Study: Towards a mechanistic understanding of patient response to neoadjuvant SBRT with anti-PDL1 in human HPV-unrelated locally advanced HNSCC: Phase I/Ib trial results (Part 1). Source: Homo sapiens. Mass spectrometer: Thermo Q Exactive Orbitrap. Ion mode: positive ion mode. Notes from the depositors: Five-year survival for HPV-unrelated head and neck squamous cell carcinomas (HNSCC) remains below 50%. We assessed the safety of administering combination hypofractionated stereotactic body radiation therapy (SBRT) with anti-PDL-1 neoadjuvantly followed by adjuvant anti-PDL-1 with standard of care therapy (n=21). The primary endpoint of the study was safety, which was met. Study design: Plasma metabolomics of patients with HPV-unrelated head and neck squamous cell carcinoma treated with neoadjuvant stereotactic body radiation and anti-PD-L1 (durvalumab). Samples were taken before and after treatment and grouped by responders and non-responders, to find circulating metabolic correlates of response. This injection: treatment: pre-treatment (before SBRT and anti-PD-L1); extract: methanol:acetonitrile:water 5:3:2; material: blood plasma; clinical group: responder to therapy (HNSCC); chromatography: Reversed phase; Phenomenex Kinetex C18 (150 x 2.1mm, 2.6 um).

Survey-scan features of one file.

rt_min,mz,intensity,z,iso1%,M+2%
0.91,214.003,7.6e4,-,-,-
0.91,703.214,7.0e4,-,-,-
0.91,199.046,6.6e4,-,-,-
0.91,149.953,5.9e4,-,-,-
0.91,194.975,4.1e4,-,-,-
0.91,151.950,3.9e4,-,-,-
0.91,89.507,3.3e4,-,-,-
0.91,447.118,3.0e4,-,-,-
0.91,224.128,2.8e4,-,-,-
0.91,190.979,1.0e5,-,-,-
0.91,235.133,4.4e4,-,-,-
0.91,374.097,2.6e4,-,-,-
0.94,128.107,1.8e5,-,-,-
0.94,117.055,1.4e5,-,-,-
0.94,109.076,9.1e4,-,-,-
0.94,135.080,8.2e4,-,-,-
0.94,102.971,5.5e4,-,-,-
0.94,167.963,5.0e4,-,-,-
0.94,185.983,4.6e4,-,-,-
0.94,198.992,3.6e4,-,-,-
0.95,99.045,3.0e5,-,-,-
0.95,124.076,2.7e5,-,-,-
0.95,156.102,1.9e5,-,-,-
0.95,138.091,1.8e5,-,-,-
0.95,142.123,1.6e5,-,-,-
0.95,164.107,1.3e5,-,-,-
0.95,170.118,1.2e5,-,-,-
0.95,139.075,1.2e5,-,-,-
0.95,180.102,1.1e5,-,-,-
0.95,166.123,1.1e5,-,-,-
0.95,158.118,9.1e4,-,-,-
0.95,125.060,8.9e4,-,-,-
0.95,168.102,8.6e4,-,-,-
0.95,95.061,8.4e4,-,-,-
0.95,150.091,7.3e4,-,-,-
0.95,156.138,6.8e4,-,-,-
0.95,182.118,6.7e4,-,-,-
0.95,154.123,5.0e4,-,-,-
0.95,208.097,4.9e4,-,-,-
0.95,95.050,4.9e4,-,-,-
0.95,140.107,4.8e4,-,-,-
0.95,142.159,4.7e4,-,-,-
0.95,178.123,4.7e4,-,-,-
0.95,109.065,4.3e4,-,-,-
0.95,162.091,4.1e4,-,-,-
0.95,114.128,3.7e4,-,-,-
0.95,121.065,3.0e4,-,-,-
0.95,135.117,2.8e4,-,-,-
0.95,179.107,2.5e4,-,-,-
0.95,112.076,3.1e5,-,-,-
0.95,101.060,1.7e5,-,-,-
0.95,116.107,1.7e5,-,-,-
0.95,87.045,1.5e5,-,-,-
0.95,98.061,1.3e5,-,-,-
0.95,155.070,1.3e5,-,-,-
0.95,169.086,1.2e5,-,-,-
0.95,126.092,1.0e5,-,-,-
0.95,180.065,1.0e5,-,-,-
0.95,141.055,1.0e5,-,-,-
0.95,141.091,9.8e4,-,-,-
0.95,153.091,8.5e4,-,-,-
0.95,144.048,8.3e4,-,-,-
0.95,95.086,7.2e4,-,-,-
0.95,81.034,6.6e4,-,-,-
0.95,85.066,5.7e4,-,-,-
0.95,83.050,5.5e4,-,-,-
0.95,81.071,5.4e4,-,-,-
0.95,157.050,5.3e4,-,-,-
0.95,97.065,5.1e4,-,-,-
0.95,171.065,4.7e4,-,-,-
0.95,131.070,4.6e4,-,-,-
0.95,148.076,4.4e4,-,-,-
0.95,222.112,3.4e4,-,-,-
0.96,80.050,1.5e5,-,-,-
0.96,142.086,1.2e5,-,-,-
0.96,100.113,1.0e5,-,-,-
0.96,137.071,8.6e4,-,-,-
0.96,94.066,6.6e4,-,-,-
0.96,138.066,5.4e4,-,-,-
0.96,88.113,4.4e4,-,-,-
0.96,108.081,4.1e4,-,-,-
0.96,82.066,4.0e4,-,-,-
0.96,192.102,3.6e4,-,-,-
0.96,90.092,2.7e5,-,-,-
0.96,262.038,6.9e4,-,-,-
0.96,174.112,5.8e4,-,-,-
0.96,144.138,5.7e4,-,-,-
0.96,133.076,5.6e4,-,-,-
0.96,71.050,4.3e4,-,-,-
0.96,87.056,4.1e4,-,-,-
0.96,120.981,3.8e4,-,-,-
0.96,186.149,3.5e4,-,-,-
0.96,159.065,3.3e4,-,-,-
0.96,159.102,3.2e4,-,-,-
0.96,198.112,3.1e4,-,-,-
0.96,152.082,3.1e4,-,-,-
0.96,160.133,3.1e4,-,-,-
0.97,122.060,2.5e5,-,-,-
0.97,125.071,2.3e5,-,-,-
0.97,140.071,2.1e5,-,-,-
0.97,108.045,1.8e5,-,-,-
0.97,158.081,1.2e5,-,-,-
0.97,164.071,9.3e4,-,-,-
0.97,139.087,7.5e4,-,-,-
0.97,156.065,6.9e4,-,-,-
0.97,111.092,6.7e4,-,-,-
0.97,139.112,5.7e4,-,-,-
0.97,134.060,5.0e4,-,-,-
0.97,167.081,5.0e4,-,-,-
0.97,151.087,4.9e4,-,-,-
0.97,186.112,4.7e4,-,-,-
0.97,183.065,4.3e4,-,-,-
0.97,176.071,3.7e4,-,-,-
0.97,199.133,3.7e4,-,-,-
0.97,153.102,3.5e4,-,-,-
0.97,210.112,3.2e4,-,-,-
0.97,190.086,3.1e4,-,-,-
0.97,172.170,3.1e4,-,-,-
0.97,209.154,3.1e4,-,-,-
0.97,137.079,3.0e4,-,-,-
0.97,75.064,2.7e4,-,-,-
0.98,111.056,2.2e5,-,-,-
0.98,69.046,1.7e5,-,-,-
0.98,173.117,5.9e4,-,-,-
0.98,196.097,5.4e4,-,-,-
0.98,107.071,3.7e4,-,-,-
0.98,520.139,3.6e4,-,-,-
0.98,163.087,2.8e4,-,-,-
0.98,161.071,2.8e4,-,-,-
0.98,99.056,1.5e5,-,-,-
0.98,127.076,1.2e5,-,-,-
0.98,155.107,1.1e5,-,-,-
0.98,109.029,1.0e5,-,-,-
0.98,172.097,9.0e4,-,-,-
0.98,97.040,7.9e4,-,-,-
0.98,167.070,7.8e4,-,-,-
0.98,185.081,6.5e4,-,-,-
0.98,194.081,6.1e4,-,-,-
0.98,184.097,5.9e4,-,-,-
0.98,150.055,5.4e4,-,-,-
0.98,137.060,5.2e4,-,-,-
0.98,153.055,5.0e4,-,-,-
0.98,129.074,4.6e4,-,-,-
0.98,119.061,4.5e4,-,-,-
0.98,165.091,3.7e4,-,-,-
0.98,141.102,3.6e4,-,-,-
0.98,162.055,3.6e4,-,-,-
0.98,115.095,2.9e4,-,-,-
0.99,75.056,2.1e5,-,-,-
0.99,122.072,5.9e4,-,-,-
0.99,137.096,4.1e4,-,-,-
1.00,169.097,3.5e4,-,-,-
1.00,217.106,2.7e4,-,-,-
1.00,301.141,2.8e4,-,-,-
1.01,153.066,2.4e5,-,-,-
1.01,154.990,2.2e5,-,-,-
1.01,218.139,1.3e5,-,-,-
1.01,149.071,8.7e4,-,-,-
1.01,184.986,8.6e4,-,-,-
1.01,97.992,8.5e4,-,-,-
1.01,226.084,6.9e4,-,-,-
1.01,178.991,4.0e4,-,-,-
1.01,182.092,3.8e4,-,-,-
1.01,212.092,3.5e4,-,-,-
1.01,113.108,3.3e4,-,-,-
1.01,182.058,3.1e4,-,-,-
1.01,164.067,2.9e4,-,-,-
1.01,117.074,2.8e4,-,-,-
1.01,157.097,2.4e4,-,-,-
1.02,122.547,1.6e5,-,-,-
1.02,111.520,5.6e4,-,-,-
1.03,200.092,2.9e4,-,-,-
1.04,134.060,2.5e4,-,-,-
1.05,201.076,4.0e4,-,-,-
1.05,297.242,3.1e4,-,-,-
1.05,210.112,2.6e4,-,-,-
1.06,160.076,3.7e4,-,-,-
1.07,82.538,1.7e5,-,-,-
1.07,83.038,2.3e4,-,-,-
1.08,225.060,1.2e5,-,-,-
1.08,315.093,8.4e4,-,-,-
1.08,173.030,5.9e4,-,-,-
1.08,447.117,4.1e4,-,-,-
1.08,294.101,3.2e4,-,-,-
1.08,411.093,2.9e4,-,-,-
1.08,406.138,2.8e4,-,-,-
1.08,359.028,2.6e4,-,-,-
1.09,112.018,7.6e4,-,-,-
1.09,539.146,3.0e4,-,-,-
1.10,87.092,7.6e4,-,-,-
1.10,113.096,3.4e4,-,-,-
1.10,150.027,3.2e4,-,-,-
1.10,141.051,3.2e4,-,-,-
1.10,100.012,3.0e4,-,-,-
1.10,187.071,2.3e4,-,-,-
1.10,215.164,2.2e4,-,-,-
1.10,129.055,2.0e5,-,-,-
1.10,98.072,6.7e4,-,-,-
1.10,208.039,5.4e4,-,-,-
1.10,185.023,5.0e4,-,-,-
